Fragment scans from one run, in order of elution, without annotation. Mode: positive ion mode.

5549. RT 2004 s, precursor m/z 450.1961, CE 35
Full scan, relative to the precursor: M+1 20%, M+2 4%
**very strong (over 50%)** 144.9899	217.0399	234.9281	301.0212
**strong (20 to 50%)** 162.9138	205.0892	247.0252	252.8833	258.7875	265.1713	294.8831	432.8615
**medium (5 to 20%)** 150.0123	175.0961	180.9152	187.0821	229.1049	240.9322	270.7988	303.3120	318.2379	328.7191	409.0064	426.7799	431.3939	432.1722
**weak (up to 5%)** 177.0301	199.0110

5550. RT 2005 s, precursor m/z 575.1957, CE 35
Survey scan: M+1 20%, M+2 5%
**very strong (over 50%)** 237.0887
**strong (20 to 50%)** 557.4265
**medium (5 to 20%)** 163.1749	201.2525	205.1470	329.1003	399.3268	539.1155
**weak (up to 5%)** 219.2249	243.7579	279.2849	280.3494	305.3368	315.3914	358.1415	367.2904	387.1775	398.6630	436.0212	443.1855	484.8947	512.4261	513.5382	542.4591	545.3735	555.7535	556.6092	566.1607

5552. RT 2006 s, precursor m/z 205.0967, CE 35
**very strong (over 50%)** 188.0524

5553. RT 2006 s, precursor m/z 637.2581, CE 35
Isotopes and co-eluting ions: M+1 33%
**very strong (over 50%)** 188.0831	205.1454
**medium (5 to 20%)** 433.3481
**weak (up to 5%)** 271.0952	337.2437	473.3857	503.2678	504.2484	507.2399	617.4839	618.2564	619.3184	628.4965

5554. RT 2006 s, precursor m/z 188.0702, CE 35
**very strong (over 50%)** 146.0323
**medium (5 to 20%)** 144.0267
**weak (up to 5%)** 170.0699

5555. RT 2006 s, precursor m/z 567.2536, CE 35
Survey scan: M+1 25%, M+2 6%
**very strong (over 50%)** 188.0888	205.1061
**weak (up to 5%)** 549.0887

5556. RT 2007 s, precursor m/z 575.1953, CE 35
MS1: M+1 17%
**very strong (over 50%)** 237.0981
**medium (5 to 20%)** 163.1226	188.9766	372.2867	381.2889	399.2137	413.1684	459.3430	556.3519	557.3598
**weak (up to 5%)** 201.0807	205.8891	303.2259	395.3475	410.8815	429.0799	445.7957	456.1204	477.4067	486.2176	495.0001	522.4594	530.7889	537.3705	539.3044	545.0963	553.7567	566.0245

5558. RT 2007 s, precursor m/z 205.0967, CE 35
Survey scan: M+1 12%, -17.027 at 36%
**very strong (over 50%)** 188.0665

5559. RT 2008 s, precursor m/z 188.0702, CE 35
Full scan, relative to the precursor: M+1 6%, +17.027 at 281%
**very strong (over 50%)** 145.9670
**medium (5 to 20%)** 144.0843
**weak (up to 5%)** 170.0383

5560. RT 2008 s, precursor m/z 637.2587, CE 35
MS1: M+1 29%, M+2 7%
**very strong (over 50%)** 205.0928
**strong (20 to 50%)** 188.0854
**medium (5 to 20%)** 271.1774	433.1713	618.1517	619.1201
**weak (up to 5%)** 203.0063	337.2059	503.4188	504.2641	506.4849

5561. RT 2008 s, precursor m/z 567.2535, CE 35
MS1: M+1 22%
**very strong (over 50%)** 205.0711
**strong (20 to 50%)** 188.0682
**weak (up to 5%)** 549.3669

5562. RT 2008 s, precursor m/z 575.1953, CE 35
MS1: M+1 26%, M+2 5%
**very strong (over 50%)** 237.0493
**medium (5 to 20%)** 162.8319	205.1603	219.1297	399.1863	443.2062	556.3937	557.2529	558.4184
**weak (up to 5%)** 200.9857	305.2463	369.3472	381.0735	409.0532	418.2808	427.2579	494.2449	518.4018	528.5325	531.3326	539.3640	559.9746	560.6576

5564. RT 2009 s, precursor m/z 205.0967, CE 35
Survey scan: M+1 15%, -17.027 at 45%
**very strong (over 50%)** 188.0654

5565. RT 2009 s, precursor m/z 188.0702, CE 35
**very strong (over 50%)** 145.9846
**medium (5 to 20%)** 144.0931
**weak (up to 5%)** 170.0534

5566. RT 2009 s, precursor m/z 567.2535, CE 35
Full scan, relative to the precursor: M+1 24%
**very strong (over 50%)** 205.1127
**strong (20 to 50%)** 188.0311

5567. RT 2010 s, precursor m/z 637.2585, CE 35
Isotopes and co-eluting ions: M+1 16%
**very strong (over 50%)** 205.1206
**strong (20 to 50%)** 188.0948
**medium (5 to 20%)** 270.8871	433.0752	435.2076	508.3806	618.3352	619.2449
**weak (up to 5%)** 235.1197	343.9223	415.0126	474.5289	504.2272	507.2553	589.1816	627.6997

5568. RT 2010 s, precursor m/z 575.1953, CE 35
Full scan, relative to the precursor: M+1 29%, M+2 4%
**very strong (over 50%)** 237.1003
**medium (5 to 20%)** 163.1279	205.1766	395.2403	399.1898	413.1822	475.7119	557.2846	565.4833
**weak (up to 5%)** 201.1215	251.0535	345.2172	410.3803	427.5050	431.2573	456.8042	459.2215	472.2028	488.7335	500.8810	505.3861	515.3026	529.1403	531.3314	534.7476	539.3326	546.7493	556.3300

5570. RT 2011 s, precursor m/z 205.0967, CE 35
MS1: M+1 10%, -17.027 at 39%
**very strong (over 50%)** 188.0571

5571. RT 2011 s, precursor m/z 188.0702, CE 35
**very strong (over 50%)** 146.0092
**medium (5 to 20%)** 144.0921
**weak (up to 5%)** 169.9873

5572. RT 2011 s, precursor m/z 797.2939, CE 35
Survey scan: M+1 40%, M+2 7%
**very strong (over 50%)** 575.1932
**strong (20 to 50%)** 237.0844
**medium (5 to 20%)** 635.0019
**weak (up to 5%)** 399.4535	609.4044	617.1877	621.7738	657.6159	734.6154	753.1959	753.8460	760.4904	774.2506	778.8859	782.6002	788.9067

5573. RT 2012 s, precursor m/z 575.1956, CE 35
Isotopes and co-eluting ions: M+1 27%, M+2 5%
**very strong (over 50%)** 237.1182
**medium (5 to 20%)** 163.1232	219.1808	556.4890	557.2864
**weak (up to 5%)** 170.9612	188.0567	189.0971	201.0906	229.2658	353.2484	395.3392	398.8447	409.3713	413.1670	445.8132	454.2330	481.3809	512.9305	529.0819	539.1439	551.1500

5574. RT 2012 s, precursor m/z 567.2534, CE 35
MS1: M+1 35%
**very strong (over 50%)** 205.1344
**strong (20 to 50%)** 188.1379
**medium (5 to 20%)** 391.1870
**weak (up to 5%)** 170.1735	225.0974	521.2027	548.9847

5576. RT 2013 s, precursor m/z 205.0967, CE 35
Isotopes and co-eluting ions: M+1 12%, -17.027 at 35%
**very strong (over 50%)** 188.0563

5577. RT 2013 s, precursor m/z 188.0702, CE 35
**very strong (over 50%)** 145.9759
**medium (5 to 20%)** 144.0171
**weak (up to 5%)** 170.0997

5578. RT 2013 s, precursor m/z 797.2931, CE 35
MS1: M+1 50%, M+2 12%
**very strong (over 50%)** 237.0004	575.0965
**medium (5 to 20%)** 633.5402	716.6965	740.0131	765.9988	778.5246	779.1389
**weak (up to 5%)** 296.2730	345.1772	399.1949	471.4295	477.0719	535.4492	543.4496	548.7683	593.3531	691.0049	705.3584	706.3237	723.9229	779.7874

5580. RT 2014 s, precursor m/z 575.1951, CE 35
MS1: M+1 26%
**very strong (over 50%)** 237.0323
**medium (5 to 20%)** 163.1342	201.0132	219.0341	399.0156	413.0248	538.4070	554.7257	556.4920	557.2206
**weak (up to 5%)** 175.1918	273.3315	299.3126	345.3604	352.1849	375.2411	391.1824	400.2676	446.4584	453.4816	458.8035	487.2422	497.2803	529.2817	530.3026	531.5478	539.2924	548.2226

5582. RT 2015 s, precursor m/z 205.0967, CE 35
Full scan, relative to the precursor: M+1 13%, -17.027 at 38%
**very strong (over 50%)** 188.0149

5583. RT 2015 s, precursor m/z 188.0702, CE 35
**very strong (over 50%)** 146.0369
**medium (5 to 20%)** 144.0319
**weak (up to 5%)** 170.0740

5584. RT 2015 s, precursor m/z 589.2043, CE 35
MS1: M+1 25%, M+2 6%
**very strong (over 50%)** 188.0586	205.1152
**weak (up to 5%)** 570.2023	571.6175

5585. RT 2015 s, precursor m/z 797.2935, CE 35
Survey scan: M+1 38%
**very strong (over 50%)** 237.0926	575.1518
**medium (5 to 20%)** 620.2150	664.7847	779.2078	784.5244
**weak (up to 5%)** 246.9850	339.2821	351.2509	354.8831	399.0700	511.1019	520.4146	586.5530	606.6718	665.4639	667.0604	747.4549	773.6565	777.2961	779.9072	780.5223

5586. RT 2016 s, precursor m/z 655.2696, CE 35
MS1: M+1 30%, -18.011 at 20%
**very strong (over 50%)** 205.1139
**strong (20 to 50%)** 188.0684
**medium (5 to 20%)** 379.2524	397.2249	414.9426
**weak (up to 5%)** 213.0789	249.0105	275.1716	276.7740	353.3093	432.7250	450.3665	451.3264	492.1987	611.5358	637.3203

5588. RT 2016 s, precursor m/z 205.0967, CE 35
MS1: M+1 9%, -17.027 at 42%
**very strong (over 50%)** 188.0460

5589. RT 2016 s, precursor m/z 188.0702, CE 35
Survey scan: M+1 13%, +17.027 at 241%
**very strong (over 50%)** 145.9937
**medium (5 to 20%)** 144.0313
**weak (up to 5%)** 170.0783

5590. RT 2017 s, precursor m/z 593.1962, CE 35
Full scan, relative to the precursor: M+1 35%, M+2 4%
**very strong (over 50%)** 188.0332	205.0382
**weak (up to 5%)** 344.0737	575.1276

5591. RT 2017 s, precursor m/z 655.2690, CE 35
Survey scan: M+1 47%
**very strong (over 50%)** 205.0498
**strong (20 to 50%)** 187.9933
**medium (5 to 20%)** 379.1790	397.1198	415.1698
**weak (up to 5%)** 212.9862	231.1945	248.9052	277.0582	432.9538	450.5054	491.8240	492.5927	619.2274	636.2691	637.3606

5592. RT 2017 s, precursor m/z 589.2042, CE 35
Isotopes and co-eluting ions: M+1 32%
**very strong (over 50%)** 187.9921	205.1030
**weak (up to 5%)** 570.2978	571.2902

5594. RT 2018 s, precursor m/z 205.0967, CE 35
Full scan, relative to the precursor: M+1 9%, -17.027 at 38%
**very strong (over 50%)** 188.0451

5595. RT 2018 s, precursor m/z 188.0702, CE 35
**very strong (over 50%)** 146.0123
**medium (5 to 20%)** 144.0777
**weak (up to 5%)** 170.0314

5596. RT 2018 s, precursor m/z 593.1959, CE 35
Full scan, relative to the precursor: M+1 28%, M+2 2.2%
**very strong (over 50%)** 188.0451	205.0894
**weak (up to 5%)** 343.1201	344.1421	575.3677

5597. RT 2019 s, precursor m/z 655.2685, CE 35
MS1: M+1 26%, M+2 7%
**very strong (over 50%)** 205.0198
**strong (20 to 50%)** 188.0270
**medium (5 to 20%)** 379.1743	397.0795	415.0337
**weak (up to 5%)** 248.9225	277.1261	432.4337	450.6846	549.7315	636.3893	637.2633

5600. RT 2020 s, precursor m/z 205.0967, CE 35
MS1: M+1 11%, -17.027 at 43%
**very strong (over 50%)** 188.0217

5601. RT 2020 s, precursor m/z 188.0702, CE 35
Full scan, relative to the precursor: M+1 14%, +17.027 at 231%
**very strong (over 50%)** 146.0164
**medium (5 to 20%)** 144.0593
**weak (up to 5%)** 170.0276

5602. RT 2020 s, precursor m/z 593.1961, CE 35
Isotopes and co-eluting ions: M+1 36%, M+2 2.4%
**very strong (over 50%)** 205.0122
**strong (20 to 50%)** 188.0171
**weak (up to 5%)** 344.1907

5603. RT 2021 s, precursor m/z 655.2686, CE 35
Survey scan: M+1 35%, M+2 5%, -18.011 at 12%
**very strong (over 50%)** 205.1201
**strong (20 to 50%)** 188.0837	397.0057
**medium (5 to 20%)** 379.1429	415.0714
**weak (up to 5%)** 212.9994	231.0852	276.9053	450.2991	492.3474	637.3249

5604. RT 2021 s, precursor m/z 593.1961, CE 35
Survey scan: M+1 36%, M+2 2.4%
**very strong (over 50%)** 205.0193
**strong (20 to 50%)** 188.0518
**weak (up to 5%)** 206.0589

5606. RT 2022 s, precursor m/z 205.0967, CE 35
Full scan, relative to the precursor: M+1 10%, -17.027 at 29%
**very strong (over 50%)** 188.0306

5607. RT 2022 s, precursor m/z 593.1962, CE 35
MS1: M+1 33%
**very strong (over 50%)** 205.0320
**strong (20 to 50%)** 188.0043
**weak (up to 5%)** 344.2675

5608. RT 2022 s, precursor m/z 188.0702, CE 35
**very strong (over 50%)** 146.0399
**medium (5 to 20%)** 143.9956
**weak (up to 5%)** 170.0026

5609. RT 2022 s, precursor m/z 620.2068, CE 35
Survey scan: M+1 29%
**very strong (over 50%)** 254.0125
**medium (5 to 20%)** 236.0871	415.9523
**weak (up to 5%)** 205.1306	415.0421

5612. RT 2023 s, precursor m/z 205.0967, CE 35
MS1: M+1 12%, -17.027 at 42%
**very strong (over 50%)** 188.0007

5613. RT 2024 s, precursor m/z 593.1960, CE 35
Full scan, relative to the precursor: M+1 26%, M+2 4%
**very strong (over 50%)** 205.0984
**strong (20 to 50%)** 188.0325
**weak (up to 5%)** 344.2323	575.3843

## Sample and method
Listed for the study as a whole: Petroselinum crispum, blank sample
MS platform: LTQ-FT (Thermo Fisher Scientific)
This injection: treatment: cultivation shelf grown; organism: Petroselinum crispum; cultivar: Paramount
Study: LC-MS analysis of parsley
